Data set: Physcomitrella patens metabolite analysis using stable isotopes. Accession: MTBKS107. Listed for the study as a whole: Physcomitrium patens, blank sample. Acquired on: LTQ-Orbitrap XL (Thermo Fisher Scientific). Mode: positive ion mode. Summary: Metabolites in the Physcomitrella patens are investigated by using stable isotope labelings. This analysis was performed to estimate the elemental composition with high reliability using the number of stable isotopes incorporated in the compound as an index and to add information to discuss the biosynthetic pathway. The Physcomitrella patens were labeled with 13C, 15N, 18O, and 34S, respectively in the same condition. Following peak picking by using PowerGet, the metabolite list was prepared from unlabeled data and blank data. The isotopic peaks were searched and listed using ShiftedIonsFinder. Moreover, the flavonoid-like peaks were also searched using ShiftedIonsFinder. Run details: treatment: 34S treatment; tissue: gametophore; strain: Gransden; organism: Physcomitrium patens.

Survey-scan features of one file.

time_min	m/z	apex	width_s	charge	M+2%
27.24	573.103	2.0e5	9	1	-
27.31	605.093	3.6e5	13	1	-
27.38	649.251	3.9e5	11	1	-
27.38	589.229	3.6e5	11	1	10
27.38	489.281	2.4e5	11	1	-
27.42	523.275	4.0e5	11	1	-
27.42	225.149	3.6e5	11	1	-
27.42	207.138	2.0e5	13	1	-
27.42	373.655	1.3e5	11	2	-
27.45	728.293	1.9e5	11	1	-
27.45	520.312	1.3e5	11	1	-
27.49	511.218	2.1e5	9	1	-
27.49	432.259	1.6e5	11	1	-
27.52	530.260	5.3e5	11	1	4
27.52	623.270	4.1e5	13	1	6
27.52	637.250	1.7e5	13	1	-
27.52	597.291	1.5e5	11	1	-
27.52	681.277	1.5e5	11	1	-
27.56	504.317	1.4e5	11	1	-
27.60	423.223	6.2e5	9	1	-
27.60	367.160	3.2e5	11	1	-
27.60	440.249	1.6e5	9	-	-
27.60	349.149	1.4e5	9	-	-
27.64	855.119	4.2e5	11	1	14
27.64	521.238	2.5e5	9	1	-
27.64	617.261	1.5e5	48	1	-
27.67	247.169	3.3e5	16	1	-
27.67	388.342	2.2e5	11	1	-
27.67	621.088	1.8e5	18	1	-
27.67	513.233	1.3e5	9	1	-
27.67	537.291	1.2e5	9	1	-
27.71	694.307	8.8e5	9	1	8
27.71	573.103	3.6e5	14	1	6
27.75	525.270	2.3e5	18	1	-
27.75	380.170	1.4e5	9	-	-
27.86	696.323	5.0e5	11	1	8
27.86	633.256	4.6e5	11	1	-
27.86	557.240	3.7e5	25	1	6
27.86	453.249	2.2e5	11	1	-
27.90	523.275	1.6e5	11	1	-
27.94	105.055	1.7e5	11	-	-
27.94	432.259	1.4e5	9	1	-
27.98	531.291	3.7e5	9	1	-
27.98	418.280	2.6e5	11	1	-
27.98	281.138	1.4e5	9	1	-
28.01	274.165	7.6e5	9	1	-
28.01	490.338	1.2e5	14	1	-
28.05	516.281	2.8e5	13	1	-
28.05	528.364	2.4e5	9	1	-
28.05	694.307	2.1e5	11	1	-
28.05	706.309	1.5e5	11	1	-
28.09	504.317	1.6e5	14	1	-
28.09	649.287	1.3e5	11	1	-
28.13	382.186	3.0e5	11	1	-
28.13	539.249	2.0e5	11	1	-
28.16	589.266	6.5e5	11	1	8
28.16	736.318	1.5e5	20	1	10
28.24	473.686	4.8e5	9	2	-
28.24	474.684	3.9e5	12	2	-
28.24	946.366	2.7e5	12	1	85
28.24	696.303	1.4e5	12	1	-
28.24	198.149	1.3e5	12	-	-
28.36	499.254	3.4e5	16	1	-
28.36	738.333	1.4e5	9	1	-
28.40	537.291	3.2e5	11	1	-
28.40	488.322	3.0e5	20	1	-
28.40	552.302	2.8e5	16	1	-
28.40	517.265	1.2e5	18	1	-
28.50	219.050	2.9e5	11	-	-
28.50	105.018	1.9e5	11	-	-
28.50	410.217	1.7e5	13	1	-
28.50	456.244	1.3e5	13	1	-
28.50	509.271	1.2e5	13	1	-
28.54	353.144	8.3e5	13	1	-
28.54	497.114	7.6e5	11	1	-
28.54	500.234	7.5e5	13	1	-
28.54	127.039	7.3e5	13	1	-
28.54	299.113	6.8e5	11	1	-
28.54	293.087	6.1e5	13	1	-
28.54	617.193	6.0e5	9	1	-
28.54	447.184	5.4e5	17	1	-
28.54	479.103	5.2e5	11	1	-
28.54	655.245	5.1e5	11	1	-
28.54	143.034	5.0e5	13	1	-
28.54	664.259	4.7e5	13	2	-
28.54	876.356	4.1e5	13	2	-
28.54	275.076	4.0e5	13	1	-
28.54	485.234	3.9e5	11	1	-
28.54	407.191	3.8e5	13	1	-
28.54	195.102	3.6e5	13	1	-
28.54	311.097	3.3e5	13	1	-
28.54	793.334	3.0e5	11	1	-
28.54	1088.454	2.9e5	11	2	-
28.54	515.125	2.6e5	9	1	-
28.54	484.239	2.6e5	11	-	-
28.54	290.087	2.4e5	13	-	-
28.54	583.187	2.4e5	11	-	-
28.54	145.050	2.4e5	17	1	-
28.54	759.329	2.3e5	11	1	-
28.54	281.102	2.3e5	11	1	-
28.54	319.102	2.2e5	13	1	-
28.54	1097.450	2.2e5	9	1	-
28.54	495.255	2.0e5	13	-	-
28.54	691.266	2.0e5	11	1	-
28.54	229.034	1.9e5	13	-	-
28.54	213.039	1.9e5	13	-	-
28.54	461.093	1.8e5	11	-	-
28.54	599.182	1.8e5	9	-	-
28.54	1290.618	1.7e5	11	1	24
28.54	831.386	1.5e5	11	1	-
28.54	747.328	1.5e5	11	1	-
28.54	153.091	1.4e5	13	-	-
28.54	375.165	1.3e5	11	-	-
28.54	868.370	1.2e5	11	2	-
28.57	649.287	7.0e5	42	1	-
28.57	463.158	6.1e5	15	1	8
28.57	444.175	1.3e5	13	2	-
28.61	406.056	1.8e5	24	1	-
28.61	412.233	1.5e5	11	1	-
28.65	636.323	2.0e5	11	1	-
28.65	615.349	1.4e5	9	1	-
28.68	571.087	2.6e5	11	1	-
28.68	502.301	1.5e5	28	1	-
28.76	694.307	2.9e5	18	1	8
28.76	490.301	1.9e5	11	1	-
28.76	378.155	1.8e5	9	1	-
28.83	617.365	3.2e5	16	1	6
28.87	849.396	5.5e5	9	1	12
28.87	587.082	4.2e5	14	1	-
28.87	171.149	3.2e5	16	1	-
28.87	452.301	1.9e5	9	1	-
28.87	601.343	1.7e5	9	-	-
28.87	432.259	1.6e5	11	1	-
28.91	589.098	6.3e5	23	1	6
28.91	732.324	5.4e5	9	1	8
28.95	637.287	7.6e5	11	1	6
28.98	716.329	5.3e5	10	1	9
28.98	980.470	1.5e5	8	1	16
29.02	1077.491	1.4e5	8	1	-
29.08	289.253	7.5e5	12	1	-
29.08	451.306	4.7e5	10	1	3
29.08	303.148	2.9e5	10	2	-
29.08	649.251	2.6e5	10	1	-
29.08	496.276	1.9e5	10	2	-
29.11	320.170	2.6e5	10	1	-
29.17	556.276	3.2e5	10	1	-
29.17	591.113	1.5e5	14	1	-
29.17	720.323	1.5e5	10	1	-
29.17	386.217	1.4e5	19	1	-
29.25	621.256	1.6e5	8	1	-
29.28	287.055	1.7e5	13	1	-
29.32	230.175	2.7e5	11	1	-
29.32	635.271	1.8e5	17	1	-
29.32	615.245	1.7e5	8	1	-
29.42	341.291	3.8e5	10	1	-
29.45	605.261	3.5e5	13	1	-
29.49	617.261	2.9e5	13	1	-
29.63	325.249	5.1e5	10	1	-
29.63	370.307	1.3e5	12	-	-
29.67	290.196	1.4e5	25	-	-
29.70	558.291	3.7e5	10	1	-
29.70	227.128	2.9e5	25	1	-
29.70	178.036	1.3e5	14	-	-
29.76	306.243	1.3e5	8	1	-
29.80	457.207	4.3e5	10	1	-
29.83	189.091	3.9e5	11	1	-
29.83	320.058	3.6e5	13	1	9
29.83	474.234	2.2e5	10	1	-
29.83	449.217	2.1e5	9	1	-
29.83	225.112	2.0e5	13	1	-
29.83	566.309	1.3e5	11	1	-
29.87	320.170	3.7e5	10	1	-
29.94	714.314	8.1e5	8	1	7
29.94	357.660	3.9e5	8	2	-
29.94	732.324	3.0e5	10	1	11
30.04	1073.605	7.4e5	9	1	21
30.04	572.343	7.4e5	11	1	4
30.04	497.114	5.3e5	9	1	-
30.04	1126.653	5.1e5	9	1	24
30.04	479.103	5.0e5	9	1	-
30.04	785.359	4.0e5	9	1	10
30.04	249.061	3.8e5	9	1	-
30.04	200.165	3.6e5	19	1	-
30.04	767.349	3.1e5	7	1	-
30.04	231.050	3.0e5	9	1	-
30.04	650.263	2.1e5	13	1	7
30.04	950.533	1.9e5	9	1	-
30.04	515.125	1.6e5	7	1	-
30.04	461.093	1.6e5	9	-	-
30.04	127.039	1.6e5	13	-	-
30.04	578.333	1.4e5	9	1	-
30.04	803.370	1.4e5	9	1	10
30.07	1125.397	3.1e5	9	1	23
30.07	915.495	2.8e5	9	1	16
30.07	396.223	2.7e5	11	1	-
30.07	390.249	1.4e5	9	1	-
30.13	539.249	7.0e5	11	1	-
30.13	521.238	4.2e5	9	1	-
30.13	1141.168	2.8e5	11	1	22
30.13	556.276	2.2e5	9	1	-
30.16	456.244	7.8e5	9	1	-
30.19	216.196	4.2e5	11	1	-
30.19	161.096	3.1e5	5	-	-
30.24	320.058	1.6e5	13	1	11
30.24	400.233	1.6e5	9	1	-
30.27	161.096	8.7e5	9	1	-
30.27	503.137	1.2e5	9	1	-
30.37	310.142	2.6e5	15	2	-
30.37	633.415	2.0e5	12	1	-
30.40	587.287	1.5e5	10	1	-
30.44	209.117	2.0e5	10	1	-
30.44	227.128	1.2e5	14	1	-
30.47	720.380	1.8e5	8	1	-
30.47	559.255	1.5e5	10	1	-
30.50	521.238	9.2e5	10	1	4
30.50	539.249	8.8e5	10	1	4
30.50	556.276	2.8e5	10	1	4
30.50	732.324	2.3e5	10	1	10
30.57	388.233	6.0e5	10	1	-
30.60	1141.168	3.1e5	12	1	24
30.74	559.255	1.6e5	13	1	7
30.80	193.122	1.3e5	11	1	-
30.83	130.050	2.4e5	564	-	-
30.83	200.237	2.3e5	10	1	-
30.83	528.229	1.4e5	8	1	-
30.86	603.245	2.0e5	10	1	-
30.86	595.275	1.7e5	10	1	-
31.00	178.099	2.7e5	12	1	37
31.07	209.154	8.1e5	10	1	-
31.07	271.242	7.9e5	10	1	2
31.07	572.343	5.5e5	10	1	4
31.07	537.306	1.5e5	10	1	-
31.10	450.285	6.9e5	10	1	3
31.10	167.107	3.2e5	8	1	-
31.10	714.314	1.5e5	10	1	-
31.14	191.143	5.3e5	15	1	-
31.14	523.254	4.0e5	11	1	-
31.14	257.190	1.3e5	11	1	-
31.17	291.196	2.3e5	11	1	-
31.17	273.185	1.6e5	11	1	-
31.25	213.149	3.5e5	14	1	-
31.25	195.138	1.5e5	14	1	-
31.29	649.287	5.5e5	12	1	7
31.44	348.202	5.2e5	11	1	-
31.44	470.260	3.6e5	11	1	-
31.48	617.261	5.7e5	61	1	-
31.62	226.180	5.8e5	10	1	-
31.62	607.275	1.8e5	13	1	6
31.62	289.249	1.4e5	12	1	-
31.62	589.264	1.4e5	10	1	-
31.72	381.242	1.9e5	11	1	-
31.80	667.296	1.3e5	11	1	-
31.88	470.260	1.3e5	11	1	-
31.91	555.092	3.3e5	11	1	-
31.99	323.258	3.2e5	13	1	-
31.99	305.248	1.6e5	13	1	-
32.02	257.205	2.2e5	9	1	-
32.06	402.249	4.4e5	9	1	-
32.06	633.415	3.4e5	12	1	11
32.30	484.275	5.8e5	12	1	2
32.42	555.092	2.9e5	14	1	-
32.42	287.141	2.3e5	14	1	-
32.58	557.108	1.4e5	14	1	-
32.62	359.254	1.6e5	10	1	-
32.62	232.191	1.5e5	12	1	-
32.70	299.269	3.5e5	9	1	-
32.89	214.180	4.5e5	21	1	-
32.89	343.296	1.6e5	9	1	-
32.93	362.217	4.8e5	12	1	-
33.17	288.253	6.8e5	9	1	-
33.20	407.258	3.2e5	12	1	-
33.36	321.242	3.6e5	12	1	-
33.48	233.111	2.2e5	12	1	-
33.48	372.347	2.2e5	12	1	-
33.92	700.334	7.6e5	11	1	9
33.99	864.233	9.1e5	14	2	-
33.99	863.983	5.1e5	14	-	-
33.99	877.963	3.9e5	14	2	-
33.99	877.713	2.5e5	11	2	-
33.99	877.462	1.7e5	11	-	-
33.99	287.237	1.4e5	9	-	-
34.03	323.258	1.6e5	11	1	-
34.07	214.253	6.0e5	12	1	-
34.15	615.405	7.2e5	10	1	8
34.50	285.236	2.6e5	10	1	-
34.94	186.091	4.7e5	12	1	-
35.05	651.359	1.9e5	12	1	-
35.05	810.492	1.2e5	212	1	-
35.13	583.255	2.3e5	14	1	-
35.17	860.484	7.4e5	14	2	-
35.17	860.235	4.7e5	14	2	-
35.17	873.965	1.9e5	14	2	-
35.21	859.984	2.5e5	14	-	-
35.21	873.715	1.7e5	14	2	-
35.33	546.319	1.5e5	17	1	-
35.54	273.254	2.1e5	21	1	-
35.58	588.366	1.5e5	16	1	-
35.69	397.354	8.8e5	11	1	3
35.73	291.196	8.1e5	14	1	-
35.73	273.185	1.5e5	14	1	-
35.73	199.177	1.3e5	11	-	-
35.92	181.122	5.6e5	14	1	-
35.96	637.427	1.8e5	115	-	-
36.12	617.420	6.9e5	19	1	10
36.16	223.064	7.5e5	19	1	11
36.16	636.424	5.0e5	152	-	-
36.16	615.405	2.4e5	12	1	-
36.16	272.222	1.6e5	12	1	-
36.20	601.414	1.9e5	58	1	76
36.28	291.196	9.1e5	12	1	-
36.32	583.255	1.5e5	15	1	-
36.36	316.285	2.5e5	10	1	-
36.49	677.375	2.5e5	10	1	-
36.49	694.401	1.2e5	10	1	-
36.53	1097.834	8.3e5	18	-	-
36.53	599.410	2.8e5	62	1	-
36.53	1111.815	2.3e5	18	1	-
36.53	181.122	1.8e5	15	-	-
36.53	1111.565	1.8e5	18	2	-
36.53	1463.444	1.8e5	18	3	-
36.53	1112.317	1.5e5	15	1	-
36.66	206.067	1.7e5	13	-	-
36.87	617.420	9.0e5	16	1	10
36.87	708.481	2.6e5	83	1	13
36.95	291.195	2.5e5	15	1	-
36.95	165.076	1.8e5	6	-	-
37.01	418.222	2.8e5	16	1	-
37.01	299.252	2.7e5	10	1	-
37.01	387.172	1.4e5	14	-	-
37.01	387.190	1.3e5	8	1	-
37.04	285.133	6.0e5	12	1	-
37.04	474.249	5.7e5	12	1	4
37.04	165.076	5.2e5	10	1	-
37.04	488.264	4.2e5	12	1	-
37.04	425.136	3.5e5	14	1	6
37.04	369.170	3.4e5	12	1	-
37.04	267.123	3.3e5	12	1	-
37.04	281.102	2.9e5	12	1	-
37.04	471.249	2.8e5	12	1	-
37.04	811.309	2.4e5	14	1	9
37.04	457.233	2.2e5	12	1	-
37.04	105.070	2.2e5	12	1	-
37.04	241.567	2.1e5	14	2	-
37.04	414.140	1.4e5	12	2	-
37.07	302.305	1.3e5	10	1	-
37.14	469.280	1.9e5	10	1	-
37.25	173.154	1.5e5	20	1	-
37.29	271.188	3.4e5	18	1	-
37.29	280.248	1.8e5	18	1	-
37.29	287.162	1.3e5	18	1	-
37.49	518.324	4.8e5	12	1	-
37.66	453.369	1.4e5	12	1	-
37.82	485.288	1.4e5	31	1	-
37.86	518.324	6.1e5	12	1	4
37.93	307.206	2.4e5	12	1	-
37.93	343.227	1.5e5	11	1	-
37.97	387.180	3.9e5	14	1	-
38.01	300.290	1.5e5	9	1	-
38.03	225.200	2.8e5	9	1	7
38.03	225.190	2.7e5	14	-	-
38.09	226.194	1.3e5	12	1	-
38.12	225.202	1.5e5	16	-	-
38.20	494.324	4.1e5	11	1	-
38.20	567.420	1.3e5	145	-	-
38.23	304.300	2.2e5	8	-	-
38.45	518.324	1.2e5	11	1	-
38.48	615.405	4.8e5	24	1	13
38.48	864.490	1.4e5	19	2	-
38.53	851.010	6.4e5	21	2	-
38.53	850.761	4.4e5	21	2	-
38.53	850.510	2.5e5	19	-	-
38.53	307.206	1.3e5	12	1	-
38.57	330.337	2.8e5	10	1	-
38.65	679.390	7.7e5	12	1	7
38.65	696.417	3.3e5	14	1	-
38.65	661.380	3.3e5	14	1	10
38.65	499.327	2.8e5	12	1	-
38.65	517.337	1.5e5	12	1	-
38.65	355.284	1.4e5	10	1	-
38.77	703.390	1.4e5	10	1	-
38.85	472.799	1.5e5	12	2	-
38.89	494.324	1.9e5	13	1	-
38.98	327.283	4.1e5	10	-	-
39.18	1160.385	6.2e5	19	-	-
39.18	1160.135	2.4e5	19	-	-
39.38	478.293	2.7e5	12	1	-
39.42	317.211	2.0e5	14	1	-
39.42	679.390	1.8e5	14	1	-
39.42	703.390	1.6e5	12	1	-
39.50	471.295	8.6e5	11	1	3
39.50	502.293	8.1e5	14	1	4
39.50	506.333	3.0e5	11	1	-
39.50	327.253	2.6e5	11	1	-
39.50	489.306	2.5e5	14	1	-
39.79	257.190	4.7e5	13	1	-
39.79	317.211	2.3e5	13	1	-
39.86	482.325	1.6e5	13	1	-
40.01	478.293	1.3e5	14	1	-
40.09	633.416	1.3e5	19	1	-
40.17	322.223	7.4e5	12	1	-
